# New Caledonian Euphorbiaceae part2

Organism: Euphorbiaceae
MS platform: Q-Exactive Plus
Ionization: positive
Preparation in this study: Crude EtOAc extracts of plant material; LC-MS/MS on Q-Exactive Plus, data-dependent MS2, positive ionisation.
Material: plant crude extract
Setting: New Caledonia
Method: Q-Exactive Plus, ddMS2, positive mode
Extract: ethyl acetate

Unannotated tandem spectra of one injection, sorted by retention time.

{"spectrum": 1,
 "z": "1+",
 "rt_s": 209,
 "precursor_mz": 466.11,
 "mz": [151.0389, 153.0181, 152.0422, 154.0214],
 "I": [1.00, 0.24, 0.16, 0.04]}

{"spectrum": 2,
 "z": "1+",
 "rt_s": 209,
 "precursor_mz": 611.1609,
 "mz": [151.0388, 153.0181, 85.0288, 71.0497, 83.0496, 57.0341, 152.0421, 109.0287, 81.0340, 127.0391],
 "I": [1.00, 0.37, 0.27, 0.22, 0.06, 0.04, 0.04, 0.04, 0.04, 0.03]}

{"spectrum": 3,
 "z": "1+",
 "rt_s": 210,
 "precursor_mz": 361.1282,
 "mz": [105.0338, 67.0548, 346.0316, 81.0339, 127.0390, 315.0490, 330.0378, 69.0340, 109.0287, 106.0372],
 "I": [1.00, 0.67, 0.17, 0.11, 0.10, 0.08, 0.07, 0.06, 0.04, 0.04]}

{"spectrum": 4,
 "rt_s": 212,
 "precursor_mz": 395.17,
 "mz": [98.0967, 311.1168, 182.1537, 312.1193, 99.0999, 96.0811],
 "I": [1.00, 0.49, 0.15, 0.05, 0.04, 0.04]}

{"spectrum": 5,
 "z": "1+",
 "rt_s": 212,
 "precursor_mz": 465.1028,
 "mz": [151.0388, 153.0182, 152.0425, 114.0917],
 "I": [1.00, 0.21, 0.08, 0.03]}

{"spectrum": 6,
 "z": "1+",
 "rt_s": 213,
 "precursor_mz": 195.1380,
 "mz": [81.0703, 135.1167, 93.0702, 85.0288, 67.0548, 195.1378, 95.0858, 118.9249, 166.9952, 133.1011],
 "I": [1.00, 0.78, 0.70, 0.66, 0.53, 0.52, 0.48, 0.47, 0.44, 0.43]}

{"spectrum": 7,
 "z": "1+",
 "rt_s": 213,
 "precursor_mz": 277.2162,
 "mz": [93.0702, 81.0703, 107.0857, 79.0546, 67.0548, 277.2158, 95.0858, 121.1012, 135.1167, 133.1013],
 "I": [1.00, 0.67, 0.66, 0.51, 0.50, 0.49, 0.49, 0.47, 0.47, 0.38]}

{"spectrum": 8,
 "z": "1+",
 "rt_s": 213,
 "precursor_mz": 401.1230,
 "mz": [194.0936, 165.0545, 179.0700, 133.0647, 193.0861, 207.0285, 161.0596, 195.0974, 223.0598, 147.0440],
 "I": [1.00, 0.13, 0.11, 0.09, 0.09, 0.09, 0.08, 0.07, 0.07, 0.07]}

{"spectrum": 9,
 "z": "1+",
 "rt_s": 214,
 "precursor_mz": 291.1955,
 "mz": [119.0857, 93.0702, 291.1937, 81.0704, 273.1846, 95.0860, 107.0858, 123.0806, 145.1010, 109.1015],
 "I": [1.00, 0.81, 0.79, 0.76, 0.70, 0.63, 0.55, 0.55, 0.54, 0.53]}

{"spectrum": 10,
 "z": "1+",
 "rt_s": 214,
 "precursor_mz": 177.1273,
 "mz": [177.1272, 159.1167, 93.0702, 133.1012, 81.0703, 131.0856, 149.1323, 107.0858, 91.0546, 117.0700],
 "I": [1.00, 0.34, 0.25, 0.24, 0.19, 0.13, 0.13, 0.12, 0.11, 0.11]}

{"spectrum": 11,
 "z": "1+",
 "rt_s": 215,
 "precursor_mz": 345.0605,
 "mz": [313.0340, 330.0366, 345.0602, 314.0386, 285.0390, 331.0399, 315.0132, 329.0288, 312.0263],
 "I": [1.00, 0.93, 0.75, 0.16, 0.12, 0.11, 0.11, 0.06, 0.03]}

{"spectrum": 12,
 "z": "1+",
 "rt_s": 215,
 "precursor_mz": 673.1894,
 "mz": [105.0338, 393.0943, 181.0471, 394.0975, 533.1403, 271.0579],
 "I": [1.00, 0.55, 0.29, 0.08, 0.07, 0.04]}

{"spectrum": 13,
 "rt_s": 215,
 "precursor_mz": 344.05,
 "mz": [313.0340, 330.0366, 285.0390, 315.0130, 329.0289, 314.0417, 301.0339, 286.0102, 344.0521, 312.0262],
 "I": [1.00, 0.92, 0.11, 0.11, 0.08, 0.05, 0.05, 0.03, 0.03, 0.03]}

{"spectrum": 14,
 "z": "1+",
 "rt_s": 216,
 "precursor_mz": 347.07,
 "mz": [314.0373, 331.0399, 315.0406, 332.0420, 347.0655, 286.0425, 316.0152, 313.0327, 330.0346, 287.0465],
 "I": [1.00, 0.94, 0.31, 0.29, 0.23, 0.13, 0.13, 0.11, 0.10, 0.04]}

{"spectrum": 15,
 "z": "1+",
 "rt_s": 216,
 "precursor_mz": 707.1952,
 "mz": [319.0785, 345.0599, 344.0522, 105.0337, 346.0637, 423.0229, 320.0817, 123.0442, 197.0418, 330.0368],
 "I": [1.00, 0.25, 0.14, 0.11, 0.09, 0.08, 0.07, 0.07, 0.05, 0.05]}

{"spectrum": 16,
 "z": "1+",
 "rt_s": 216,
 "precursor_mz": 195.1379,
 "mz": [81.0704, 135.1168, 93.0703, 67.0548, 133.1012, 95.0859, 107.0858, 79.0547, 149.1324, 91.0546],
 "I": [1.00, 0.66, 0.63, 0.48, 0.45, 0.41, 0.32, 0.30, 0.29, 0.29]}

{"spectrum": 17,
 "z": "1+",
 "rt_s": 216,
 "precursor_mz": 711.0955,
 "mz": [345.0611, 330.0366, 105.0334, 313.0334, 346.0620, 344.0531, 185.0098, 123.0441, 406.0165, 621.6594],
 "I": [1.00, 0.40, 0.14, 0.13, 0.12, 0.08, 0.08, 0.07, 0.07, 0.07]}

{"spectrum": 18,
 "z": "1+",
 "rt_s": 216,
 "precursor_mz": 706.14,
 "mz": [345.0602, 319.0786, 105.0338, 346.0631, 313.0339, 330.0371, 123.0443, 197.0420],
 "I": [1.00, 0.60, 0.14, 0.12, 0.09, 0.08, 0.08, 0.03]}

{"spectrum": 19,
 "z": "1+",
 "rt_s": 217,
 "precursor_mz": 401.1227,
 "mz": [194.0937, 165.0545, 179.0700, 133.0647, 193.0859, 147.0440, 195.0976, 161.0595, 223.0600, 207.0287],
 "I": [1.00, 0.12, 0.10, 0.09, 0.08, 0.08, 0.08, 0.08, 0.06, 0.06]}

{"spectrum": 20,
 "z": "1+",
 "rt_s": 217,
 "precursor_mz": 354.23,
 "mz": [105.0339, 354.2317, 106.0370, 175.0388, 67.0550, 71.0132, 112.1474, 99.0388, 245.8765],
 "I": [1.00, 0.66, 0.40, 0.13, 0.12, 0.10, 0.09, 0.09, 0.09]}

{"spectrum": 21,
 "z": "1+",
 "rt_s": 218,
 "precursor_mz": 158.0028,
 "mz": [106.9922, 125.0026, 128.9508, 55.9351, 97.0080, 78.9975, 135.9453, 115.9643, 117.9598, 146.9613],
 "I": [1.00, 0.86, 0.36, 0.26, 0.25, 0.21, 0.17, 0.12, 0.09, 0.08]}

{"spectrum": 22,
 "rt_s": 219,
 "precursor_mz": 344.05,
 "mz": [313.0339, 330.0366, 329.0290, 285.0389, 315.0132, 301.0341, 344.0521, 286.0104, 314.0416, 269.0075],
 "I": [1.00, 0.91, 0.12, 0.11, 0.11, 0.07, 0.06, 0.06, 0.05, 0.03]}

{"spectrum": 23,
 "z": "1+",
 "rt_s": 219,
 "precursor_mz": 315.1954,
 "mz": [297.1849, 171.1166, 209.1322, 251.1795, 185.1320, 95.0860, 211.1484, 183.1162, 107.0857, 227.1785],
 "I": [1.00, 0.48, 0.37, 0.33, 0.32, 0.25, 0.23, 0.18, 0.17, 0.17]}

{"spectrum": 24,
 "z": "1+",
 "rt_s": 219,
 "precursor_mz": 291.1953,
 "mz": [161.0960, 273.1844, 133.1011, 64.0947, 119.0856, 135.0803, 81.0703, 107.0858, 147.0801, 93.0702],
 "I": [1.00, 0.93, 0.92, 0.89, 0.86, 0.85, 0.80, 0.74, 0.71, 0.69]}

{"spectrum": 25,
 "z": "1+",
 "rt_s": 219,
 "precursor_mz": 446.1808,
 "mz": [194.0936, 221.0440, 401.1220, 207.0287, 193.0856, 195.1003, 390.0140, 405.0388, 163.0754, 247.0602],
 "I": [1.00, 0.22, 0.21, 0.21, 0.18, 0.13, 0.12, 0.10, 0.09, 0.08]}

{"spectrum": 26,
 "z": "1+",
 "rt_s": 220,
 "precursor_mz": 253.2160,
 "mz": [81.0703, 95.0858, 69.0705, 83.0859, 97.1015, 121.1013, 135.1167, 67.0548, 109.1013, 55.0548],
 "I": [1.00, 0.93, 0.92, 0.77, 0.61, 0.51, 0.48, 0.47, 0.43, 0.41]}

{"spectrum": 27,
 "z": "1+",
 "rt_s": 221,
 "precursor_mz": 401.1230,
 "mz": [194.0936, 207.0286, 221.0442, 193.0859, 133.0647, 163.0750, 179.0699, 195.0981, 165.0546, 161.0594],
 "I": [1.00, 0.27, 0.17, 0.14, 0.12, 0.11, 0.11, 0.10, 0.10, 0.08]}

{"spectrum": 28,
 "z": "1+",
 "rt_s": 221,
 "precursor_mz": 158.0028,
 "mz": [106.9922, 125.0026, 128.9508, 55.9351, 97.0079, 78.9975, 135.9453, 115.9642, 117.9596, 146.9612],
 "I": [1.00, 0.86, 0.37, 0.27, 0.25, 0.21, 0.19, 0.13, 0.10, 0.08]}

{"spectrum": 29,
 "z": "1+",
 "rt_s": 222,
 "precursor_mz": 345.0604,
 "mz": [313.0339, 330.0365, 345.0601, 314.0381, 285.0392, 315.0134, 331.0401, 329.0288, 137.0595, 163.0751],
 "I": [1.00, 0.92, 0.68, 0.15, 0.12, 0.11, 0.09, 0.06, 0.04, 0.03]}

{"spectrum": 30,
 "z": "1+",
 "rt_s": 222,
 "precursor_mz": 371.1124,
 "mz": [105.0338, 164.0832, 209.0444, 163.0752, 131.0494, 103.0545, 207.0289, 107.0494, 149.0599, 135.0807],
 "I": [1.00, 0.55, 0.26, 0.17, 0.11, 0.10, 0.09, 0.07, 0.05, 0.04]}

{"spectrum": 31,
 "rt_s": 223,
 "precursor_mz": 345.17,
 "mz": [313.0339, 330.0365, 314.0385, 285.0388, 315.0129, 331.0403, 175.0754, 137.0597, 163.0756, 151.0751],
 "I": [1.00, 0.99, 0.17, 0.13, 0.11, 0.11, 0.09, 0.09, 0.07, 0.06]}

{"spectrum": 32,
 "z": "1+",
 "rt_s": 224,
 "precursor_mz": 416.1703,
 "mz": [164.0832, 209.0445, 163.0752, 97.1015, 125.0962, 207.0287, 131.0492, 83.0863, 107.0496, 107.0858],
 "I": [1.00, 0.56, 0.39, 0.31, 0.24, 0.18, 0.12, 0.12, 0.09, 0.09]}

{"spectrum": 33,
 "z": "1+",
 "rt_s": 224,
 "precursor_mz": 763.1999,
 "mz": [393.0941, 229.0107, 394.0970],
 "I": [1.00, 0.66, 0.12]}

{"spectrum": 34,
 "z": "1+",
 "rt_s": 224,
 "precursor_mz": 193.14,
 "mz": [119.0494, 120.0526, 193.1417, 100.0761, 72.0450],
 "I": [1.00, 0.17, 0.12, 0.08, 0.04]}

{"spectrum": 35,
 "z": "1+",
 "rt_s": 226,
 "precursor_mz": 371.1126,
 "mz": [164.0832, 207.0287, 209.0444, 163.0753, 131.0492, 103.0546, 107.0494, 165.0884, 179.0336, 149.0595],
 "I": [1.00, 0.50, 0.42, 0.32, 0.22, 0.17, 0.10, 0.09, 0.09, 0.08]}

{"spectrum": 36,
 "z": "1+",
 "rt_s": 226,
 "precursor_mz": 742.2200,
 "mz": [164.0832, 371.1120, 207.0288, 163.0752, 209.0446, 372.1146, 165.0875, 131.0493, 247.0608, 107.0492],
 "I": [1.00, 0.66, 0.56, 0.45, 0.39, 0.26, 0.21, 0.14, 0.13, 0.11]}

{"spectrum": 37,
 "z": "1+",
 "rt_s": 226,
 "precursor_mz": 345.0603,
 "mz": [313.0341, 330.0366, 345.0601, 314.0390, 331.0389, 285.0392, 315.0131, 329.0279, 67.0548],
 "I": [1.00, 0.91, 0.72, 0.15, 0.13, 0.12, 0.10, 0.05, 0.05]}

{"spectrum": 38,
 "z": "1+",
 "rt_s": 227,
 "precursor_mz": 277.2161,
 "mz": [93.0702, 107.0857, 135.1167, 121.1013, 95.0858, 81.0703, 79.0547, 149.1323, 277.2155, 109.1014],
 "I": [1.00, 0.89, 0.88, 0.77, 0.65, 0.63, 0.55, 0.40, 0.38, 0.38]}

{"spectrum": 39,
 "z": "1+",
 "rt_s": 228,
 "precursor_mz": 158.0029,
 "mz": [106.9921, 125.0025, 128.9507, 97.0079, 55.9351, 78.9975, 135.9452, 115.9642, 117.9596, 146.9612],
 "I": [1.00, 0.95, 0.35, 0.28, 0.26, 0.20, 0.16, 0.14, 0.11, 0.09]}

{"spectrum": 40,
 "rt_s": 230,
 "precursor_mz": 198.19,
 "mz": [165.0545, 166.0578],
 "I": [1.00, 0.32]}

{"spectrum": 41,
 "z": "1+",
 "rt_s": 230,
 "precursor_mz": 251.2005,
 "mz": [95.0859, 81.0704, 109.1014, 67.0548, 93.0703, 121.1013, 107.0859, 123.1169, 97.1015, 55.0550],
 "I": [1.00, 0.98, 0.84, 0.72, 0.27, 0.23, 0.23, 0.23, 0.22, 0.19]}

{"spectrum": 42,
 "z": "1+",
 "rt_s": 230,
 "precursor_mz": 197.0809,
 "mz": [165.0545, 166.0578, 197.0806],
 "I": [1.00, 0.21, 0.03]}

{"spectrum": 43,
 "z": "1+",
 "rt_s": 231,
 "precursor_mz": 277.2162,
 "mz": [93.0703, 135.0440, 107.0858, 81.0704, 111.0806, 95.0859, 121.1012, 161.0596, 79.0548, 135.1168],
 "I": [1.00, 0.89, 0.76, 0.71, 0.57, 0.57, 0.52, 0.49, 0.48, 0.46]}

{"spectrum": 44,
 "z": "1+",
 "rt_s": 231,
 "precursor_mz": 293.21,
 "mz": [95.0495, 293.2107, 163.1115, 81.0703, 67.0548, 107.0857, 55.0549, 149.0960, 83.0860, 95.0859],
 "I": [1.00, 0.73, 0.38, 0.29, 0.23, 0.22, 0.21, 0.20, 0.20, 0.20]}

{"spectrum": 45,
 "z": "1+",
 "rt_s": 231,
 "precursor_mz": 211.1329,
 "mz": [81.0340, 83.0496, 83.0860, 95.0495, 81.0703, 91.0546, 79.0547, 55.0549, 67.0548, 119.0856],
 "I": [1.00, 0.43, 0.38, 0.32, 0.31, 0.24, 0.23, 0.21, 0.20, 0.19]}

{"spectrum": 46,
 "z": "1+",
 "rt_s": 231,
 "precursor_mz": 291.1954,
 "mz": [133.1010, 119.0856, 135.0804, 273.1851, 291.1951, 93.0704, 79.0546, 107.0856, 81.0703, 149.0960],
 "I": [1.00, 0.87, 0.83, 0.77, 0.76, 0.72, 0.71, 0.70, 0.69, 0.68]}

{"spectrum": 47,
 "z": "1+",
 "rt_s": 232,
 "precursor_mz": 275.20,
 "mz": [275.2002, 133.1013, 147.1167, 105.0701, 119.0858, 91.0546, 107.0856, 81.0704, 93.0702, 95.0858],
 "I": [1.00, 0.78, 0.61, 0.61, 0.59, 0.43, 0.42, 0.41, 0.40, 0.35]}

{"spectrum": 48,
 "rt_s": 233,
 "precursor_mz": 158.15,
 "mz": [106.9922, 125.0026, 158.1539, 128.9508, 102.0917, 55.9351, 97.0079, 78.9975, 135.9453, 117.9597],
 "I": [1.00, 0.74, 0.68, 0.36, 0.30, 0.27, 0.24, 0.20, 0.18, 0.12]}

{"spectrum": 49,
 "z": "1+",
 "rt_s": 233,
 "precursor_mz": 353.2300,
 "mz": [105.0338, 353.2295, 161.0596, 203.0702, 335.1769, 64.0017, 185.0595, 175.0750, 187.0753, 233.0969],
 "I": [1.00, 0.33, 0.19, 0.12, 0.11, 0.08, 0.08, 0.07, 0.06, 0.06]}

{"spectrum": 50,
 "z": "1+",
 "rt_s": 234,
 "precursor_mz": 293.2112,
 "mz": [151.1117, 293.2108, 105.0338, 95.0495, 95.0858, 71.0861, 81.0703, 67.0548, 93.0703, 107.0858],
 "I": [1.00, 0.64, 0.54, 0.45, 0.26, 0.22, 0.19, 0.19, 0.17, 0.15]}

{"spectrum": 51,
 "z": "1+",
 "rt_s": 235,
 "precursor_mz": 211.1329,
 "mz": [81.0340, 83.0497, 83.0860, 95.0496, 81.0704, 119.0858, 91.0547, 79.0548, 67.0549, 105.0702],
 "I": [1.00, 0.42, 0.39, 0.33, 0.33, 0.25, 0.24, 0.24, 0.22, 0.22]}

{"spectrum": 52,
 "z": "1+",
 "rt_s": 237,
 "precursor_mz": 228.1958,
 "mz": [95.0859, 109.1014, 81.0703, 83.0859, 67.0548, 69.0703, 97.1016, 55.0549, 175.1477, 133.1010],
 "I": [1.00, 0.58, 0.49, 0.41, 0.37, 0.28, 0.24, 0.20, 0.17, 0.16]}

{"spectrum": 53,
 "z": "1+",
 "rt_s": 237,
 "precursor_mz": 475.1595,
 "mz": [475.1571, 105.0338, 185.0597, 161.0598, 175.0752, 213.0544, 203.0698, 106.0367, 114.0913],
 "I": [1.00, 0.72, 0.10, 0.06, 0.05, 0.04, 0.03, 0.02, 0.02]}

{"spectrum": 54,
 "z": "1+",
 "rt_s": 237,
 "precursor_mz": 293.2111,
 "mz": [151.1116, 293.2107, 95.0494, 95.0859, 71.0861, 93.0702, 81.0703, 109.1013, 67.0548, 99.0807],
 "I": [1.00, 0.55, 0.29, 0.26, 0.23, 0.18, 0.18, 0.16, 0.16, 0.14]}

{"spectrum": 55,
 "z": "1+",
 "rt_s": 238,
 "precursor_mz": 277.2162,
 "mz": [93.0702, 107.0858, 121.1012, 81.0703, 95.0859, 109.1013, 135.1167, 277.2153, 79.0546, 67.0548],
 "I": [1.00, 0.77, 0.75, 0.63, 0.59, 0.56, 0.52, 0.47, 0.45, 0.42]}

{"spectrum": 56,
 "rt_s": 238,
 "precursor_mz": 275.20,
 "mz": [275.2001, 119.0856, 105.0701, 133.1012, 147.1166, 81.0703, 91.0546, 95.0858, 93.0702, 159.1166],
 "I": [1.00, 0.74, 0.72, 0.68, 0.49, 0.43, 0.41, 0.39, 0.34, 0.30]}

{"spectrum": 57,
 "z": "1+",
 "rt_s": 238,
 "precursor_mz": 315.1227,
 "mz": [131.0491, 163.0751, 148.0517, 137.0595, 103.0545, 176.0465, 135.0803, 165.0545, 151.0754, 195.0803],
 "I": [1.00, 0.88, 0.88, 0.85, 0.57, 0.43, 0.25, 0.19, 0.11, 0.10]}

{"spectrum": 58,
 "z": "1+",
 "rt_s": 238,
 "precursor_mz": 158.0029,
 "mz": [106.9921, 125.0025, 128.9507, 97.0079, 55.9351, 78.9975, 135.9452, 115.9642, 102.0916, 117.9596],
 "I": [1.00, 0.84, 0.32, 0.25, 0.24, 0.20, 0.16, 0.14, 0.10, 0.10]}

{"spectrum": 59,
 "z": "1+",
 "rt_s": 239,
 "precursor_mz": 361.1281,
 "mz": [105.0337, 67.0548, 127.0391, 69.0339, 81.0338, 109.0285, 106.0374, 81.0699],
 "I": [1.00, 0.64, 0.18, 0.13, 0.08, 0.05, 0.05, 0.04]}

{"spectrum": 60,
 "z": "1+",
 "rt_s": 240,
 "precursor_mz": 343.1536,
 "mz": [67.0548, 161.0596, 105.0337, 265.0858, 311.1272, 137.0596, 175.0752, 293.1165, 127.0389, 163.0750],
 "I": [1.00, 0.82, 0.63, 0.46, 0.43, 0.33, 0.31, 0.29, 0.27, 0.19]}

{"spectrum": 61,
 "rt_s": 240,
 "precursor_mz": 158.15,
 "mz": [106.9922, 125.0026, 128.9508, 97.0079, 55.9351, 78.9975, 158.1538, 135.9453, 117.9596, 102.0917],
 "I": [1.00, 0.94, 0.38, 0.28, 0.28, 0.20, 0.20, 0.18, 0.13, 0.09]}

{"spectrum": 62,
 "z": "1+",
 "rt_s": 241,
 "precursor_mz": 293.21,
 "mz": [91.0545, 293.2104, 95.0494, 81.0703, 151.1116, 71.0860, 99.0807, 67.0548, 95.0858, 93.0702],
 "I": [1.00, 0.62, 0.55, 0.52, 0.50, 0.39, 0.36, 0.35, 0.35, 0.34]}

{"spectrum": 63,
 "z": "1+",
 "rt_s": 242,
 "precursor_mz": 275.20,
 "mz": [275.2000, 133.1012, 147.1169, 105.0702, 179.1067, 119.0857, 91.0546, 131.0853, 95.0861, 81.0703],
 "I": [1.00, 0.92, 0.79, 0.68, 0.68, 0.47, 0.39, 0.37, 0.35, 0.35]}

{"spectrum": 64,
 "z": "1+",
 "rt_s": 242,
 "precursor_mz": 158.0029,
 "mz": [106.9922, 125.0026, 128.9508, 97.0079, 55.9351, 78.9975, 135.9453, 115.9642, 117.9596, 102.0916],
 "I": [1.00, 0.88, 0.30, 0.28, 0.22, 0.19, 0.14, 0.14, 0.09, 0.07]}

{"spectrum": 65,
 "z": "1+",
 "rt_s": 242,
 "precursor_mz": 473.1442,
 "mz": [149.0232, 341.0652, 385.0913, 193.0494, 359.0757, 429.1175, 175.0389, 386.0947, 342.0685, 473.1450],
 "I": [1.00, 0.56, 0.54, 0.53, 0.31, 0.25, 0.15, 0.08, 0.08, 0.06]}

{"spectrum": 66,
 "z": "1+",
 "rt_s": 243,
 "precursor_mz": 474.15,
 "mz": [149.0233, 193.0495, 341.0654, 385.0916, 359.0759, 386.0952, 429.1178, 342.0688, 175.0389, 150.0267],
 "I": [1.00, 0.48, 0.46, 0.42, 0.25, 0.18, 0.18, 0.15, 0.13, 0.13]}

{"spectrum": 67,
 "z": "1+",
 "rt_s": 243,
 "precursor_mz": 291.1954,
 "mz": [135.0804, 81.0704, 147.0803, 119.0856, 145.1010, 107.0857, 131.0856, 93.0702, 109.0650, 105.0703],
 "I": [1.00, 0.64, 0.58, 0.56, 0.54, 0.48, 0.44, 0.43, 0.42, 0.39]}

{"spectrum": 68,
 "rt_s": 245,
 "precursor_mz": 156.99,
 "mz": [125.0025, 106.9921, 115.9642, 97.0079, 74.9380, 78.9975, 133.9745, 92.9483, 126.9553, 102.0916],
 "I": [1.00, 0.96, 0.60, 0.31, 0.18, 0.17, 0.10, 0.06, 0.05, 0.04]}

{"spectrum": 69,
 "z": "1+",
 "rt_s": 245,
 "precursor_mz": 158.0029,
 "mz": [106.9921, 125.0025, 128.9507, 97.0079, 55.9351, 78.9975, 115.9642, 135.9452, 117.9596, 146.9611],
 "I": [1.00, 0.88, 0.31, 0.26, 0.21, 0.19, 0.15, 0.15, 0.11, 0.08]}

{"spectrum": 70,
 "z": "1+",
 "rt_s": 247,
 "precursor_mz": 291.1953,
 "mz": [119.0856, 147.0802, 81.0704, 145.1010, 107.0857, 91.0545, 79.0547, 67.0549, 131.0856, 57.0341],
 "I": [1.00, 0.87, 0.77, 0.59, 0.52, 0.52, 0.49, 0.49, 0.49, 0.45]}

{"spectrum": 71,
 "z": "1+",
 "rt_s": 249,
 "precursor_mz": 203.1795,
 "mz": [203.1792, 95.0858, 147.1166, 109.1013, 107.0857, 84.9601, 133.1011, 121.1012, 81.0703, 119.0856],
 "I": [1.00, 0.57, 0.44, 0.37, 0.32, 0.24, 0.23, 0.21, 0.20, 0.20]}

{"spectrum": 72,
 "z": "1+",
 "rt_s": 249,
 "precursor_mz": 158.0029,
 "mz": [106.9922, 125.0025, 128.9507, 97.0079, 55.9351, 78.9975, 115.9642, 135.9453, 117.9596, 146.9612],
 "I": [1.00, 0.86, 0.29, 0.25, 0.22, 0.19, 0.17, 0.14, 0.11, 0.07]}

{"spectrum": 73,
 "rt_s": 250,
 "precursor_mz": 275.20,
 "mz": [275.2000, 133.1012, 147.1169, 105.0701, 119.0857, 81.0704, 91.0544, 107.0857, 215.1064, 145.1011],
 "I": [1.00, 0.91, 0.80, 0.68, 0.63, 0.46, 0.41, 0.39, 0.37, 0.36]}

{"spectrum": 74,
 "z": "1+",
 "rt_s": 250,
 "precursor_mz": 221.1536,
 "mz": [93.0702, 107.0857, 161.1323, 81.0703, 221.1532, 79.0546, 105.0701, 95.0858, 119.0856, 203.1791],
 "I": [1.00, 0.95, 0.48, 0.46, 0.36, 0.35, 0.35, 0.33, 0.27, 0.25]}

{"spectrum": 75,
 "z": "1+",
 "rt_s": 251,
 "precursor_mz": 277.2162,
 "mz": [93.0702, 219.0652, 81.0704, 95.0858, 107.0857, 121.1012, 135.1168, 277.2155, 67.0548, 79.0547],
 "I": [1.00, 0.92, 0.77, 0.74, 0.74, 0.74, 0.67, 0.60, 0.51, 0.46]}

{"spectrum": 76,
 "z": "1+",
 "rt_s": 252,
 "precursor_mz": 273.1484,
 "mz": [227.1427, 255.1376, 171.0802, 213.0909, 228.1462, 185.0958, 273.1482, 237.1272, 256.1410, 159.0802],
 "I": [1.00, 0.70, 0.16, 0.13, 0.12, 0.10, 0.10, 0.09, 0.09, 0.09]}

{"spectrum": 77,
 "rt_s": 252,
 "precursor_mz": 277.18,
 "mz": [137.0596, 81.0703, 95.0859, 93.0703, 111.0442, 121.1012, 135.1168, 107.0858, 147.1168, 67.0548],
 "I": [1.00, 0.18, 0.15, 0.13, 0.12, 0.10, 0.10, 0.09, 0.08, 0.08]}

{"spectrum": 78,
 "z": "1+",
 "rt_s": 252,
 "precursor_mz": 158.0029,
 "mz": [106.9922, 125.0026, 128.9508, 97.0079, 55.9351, 78.9975, 115.9643, 135.9453, 117.9596, 146.9612],
 "I": [1.00, 0.88, 0.28, 0.25, 0.21, 0.20, 0.16, 0.14, 0.12, 0.07]}

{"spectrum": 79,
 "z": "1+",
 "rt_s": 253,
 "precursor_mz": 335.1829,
 "mz": [335.1824, 93.0701, 95.0858, 121.1015, 81.0705, 107.0858, 119.0857, 95.0497, 168.9248, 149.0236],
 "I": [1.00, 0.13, 0.08, 0.08, 0.07, 0.07, 0.06, 0.05, 0.05, 0.04]}

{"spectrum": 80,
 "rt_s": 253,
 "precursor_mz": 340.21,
 "mz": [149.0233, 263.1277, 235.1327, 150.0267, 105.0337, 177.0552, 264.1302, 217.1215, 165.9707, 163.0754],
 "I": [1.00, 0.53, 0.13, 0.11, 0.06, 0.06, 0.05, 0.05, 0.05, 0.04]}

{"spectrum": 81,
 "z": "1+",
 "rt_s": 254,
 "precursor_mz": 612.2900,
 "mz": [317.1356, 318.1385],
 "I": [1.00, 0.23]}

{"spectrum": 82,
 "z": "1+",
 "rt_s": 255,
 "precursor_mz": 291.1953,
 "mz": [135.0806, 81.0704, 109.0650, 93.0704, 107.0859, 119.0855, 95.0859, 131.0859, 149.0960, 67.0548],
 "I": [1.00, 0.60, 0.53, 0.51, 0.45, 0.41, 0.40, 0.35, 0.35, 0.34]}

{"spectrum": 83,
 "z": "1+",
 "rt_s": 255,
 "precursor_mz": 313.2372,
 "mz": [121.1013, 93.0703, 95.0858, 81.0703, 67.0549, 69.0705, 109.1016, 137.0961, 97.1016, 135.1168],
 "I": [1.00, 0.90, 0.88, 0.84, 0.78, 0.75, 0.56, 0.53, 0.51, 0.49]}

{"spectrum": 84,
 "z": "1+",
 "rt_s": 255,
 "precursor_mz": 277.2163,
 "mz": [137.0597, 93.0703, 121.1013, 135.1169, 81.0704, 107.0858, 95.0859, 67.0548, 79.0548, 109.1016],
 "I": [1.00, 0.87, 0.83, 0.82, 0.79, 0.70, 0.66, 0.56, 0.44, 0.39]}

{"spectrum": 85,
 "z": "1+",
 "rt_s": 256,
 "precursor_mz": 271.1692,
 "mz": [173.0959, 147.0803, 159.0804, 111.0807, 171.0802, 187.1116, 197.0962, 240.2318, 253.1583, 185.0960],
 "I": [1.00, 0.39, 0.34, 0.26, 0.24, 0.23, 0.21, 0.20, 0.19, 0.19]}

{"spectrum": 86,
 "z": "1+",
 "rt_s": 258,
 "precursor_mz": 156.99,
 "mz": [125.0026, 106.9922, 115.9642, 97.0079, 74.9380, 78.9975, 133.9746, 92.9484, 126.9554],
 "I": [1.00, 0.93, 0.64, 0.32, 0.19, 0.16, 0.12, 0.07, 0.04]}

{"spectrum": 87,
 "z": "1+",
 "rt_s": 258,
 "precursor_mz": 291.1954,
 "mz": [135.0804, 119.0858, 81.0704, 109.0651, 145.1011, 147.0803, 95.0859, 107.0857, 55.0549, 93.0702],
 "I": [1.00, 0.67, 0.65, 0.53, 0.53, 0.52, 0.47, 0.47, 0.43, 0.42]}

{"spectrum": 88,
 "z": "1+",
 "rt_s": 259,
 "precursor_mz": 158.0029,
 "mz": [106.9922, 125.0026, 97.0079, 128.9508, 55.9351, 78.9975, 115.9642, 117.9596, 135.9453, 146.9612],
 "I": [1.00, 0.88, 0.29, 0.26, 0.20, 0.18, 0.17, 0.13, 0.12, 0.06]}

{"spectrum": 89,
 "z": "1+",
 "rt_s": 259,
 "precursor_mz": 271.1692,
 "mz": [159.0804, 271.1689, 185.0960, 104.0707, 173.0960, 160.0836, 119.0858, 253.1585, 211.1112, 58.0657],
 "I": [1.00, 0.69, 0.14, 0.12, 0.10, 0.08, 0.08, 0.06, 0.06, 0.06]}

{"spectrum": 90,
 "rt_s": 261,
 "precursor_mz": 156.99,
 "mz": [125.0025, 106.9921, 115.9642, 97.0079, 74.9380, 78.9975, 133.9745, 92.9484, 126.9554],
 "I": [1.00, 0.93, 0.70, 0.31, 0.22, 0.17, 0.12, 0.07, 0.03]}

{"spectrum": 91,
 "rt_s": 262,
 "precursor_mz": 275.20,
 "mz": [275.2001, 119.0857, 133.1011, 147.1170, 105.0700, 81.0704, 91.0547, 95.0859, 107.0857, 93.0704],
 "I": [1.00, 0.76, 0.74, 0.73, 0.60, 0.42, 0.37, 0.35, 0.34, 0.33]}

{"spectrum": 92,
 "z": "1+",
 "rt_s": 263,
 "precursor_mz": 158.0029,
 "mz": [106.9922, 125.0026, 97.0079, 128.9508, 55.9351, 78.9975, 115.9642, 117.9596, 135.9454, 74.9381],
 "I": [1.00, 0.92, 0.26, 0.25, 0.21, 0.20, 0.20, 0.13, 0.12, 0.07]}

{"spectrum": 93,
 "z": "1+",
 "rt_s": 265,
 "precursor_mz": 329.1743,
 "mz": [205.0859, 191.0705, 187.0752, 245.1173, 93.0702, 233.1172, 95.0859, 219.1024, 107.0857, 145.1013],
 "I": [1.00, 0.28, 0.24, 0.15, 0.12, 0.12, 0.11, 0.10, 0.10, 0.05]}

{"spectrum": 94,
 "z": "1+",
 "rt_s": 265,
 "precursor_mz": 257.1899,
 "mz": [257.1896, 121.1013, 199.1483, 145.1010, 173.1321, 157.1013, 159.1169, 171.1169, 234.9507, 183.1169],
 "I": [1.00, 0.66, 0.53, 0.49, 0.48, 0.44, 0.40, 0.30, 0.29, 0.25]}

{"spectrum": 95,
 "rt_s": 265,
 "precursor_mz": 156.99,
 "mz": [125.0026, 106.9922, 115.9643, 97.0080, 74.9381, 78.9975, 133.9747, 92.9485, 126.9555],
 "I": [1.00, 0.94, 0.71, 0.30, 0.21, 0.15, 0.12, 0.06, 0.03]}

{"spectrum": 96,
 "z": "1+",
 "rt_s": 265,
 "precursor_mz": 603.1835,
 "mz": [216.0756, 175.0368, 397.1630, 217.0807, 176.0402],
 "I": [1.00, 0.27, 0.17, 0.08, 0.05]}

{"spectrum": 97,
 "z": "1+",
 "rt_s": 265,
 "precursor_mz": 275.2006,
 "mz": [105.0701, 275.2003, 119.0857, 133.1012, 147.1168, 93.0703, 81.0703, 107.0858, 79.0547, 67.0548],
 "I": [1.00, 0.98, 0.95, 0.95, 0.93, 0.92, 0.88, 0.83, 0.80, 0.76]}

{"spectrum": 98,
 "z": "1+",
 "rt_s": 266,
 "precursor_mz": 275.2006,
 "mz": [275.2001, 105.0701, 119.0856, 133.1011, 147.1167, 107.0494, 149.0959, 107.0857, 91.0546, 93.0702],
 "I": [1.00, 0.78, 0.70, 0.68, 0.65, 0.49, 0.49, 0.47, 0.45, 0.42]}

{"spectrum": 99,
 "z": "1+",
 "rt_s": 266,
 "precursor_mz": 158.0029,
 "mz": [106.9922, 125.0026, 97.0079, 128.9508, 55.9351, 78.9975, 115.9642, 117.9597, 135.9453, 146.9612],
 "I": [1.00, 0.93, 0.27, 0.26, 0.19, 0.19, 0.19, 0.14, 0.12, 0.07]}

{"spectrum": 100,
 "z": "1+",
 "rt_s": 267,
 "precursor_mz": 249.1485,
 "mz": [137.0596, 107.0858, 81.0703, 111.0443, 109.0650, 79.0547, 138.0630, 119.0856, 95.0859, 135.0803],
 "I": [1.00, 0.16, 0.14, 0.09, 0.09, 0.08, 0.06, 0.05, 0.05, 0.05]}
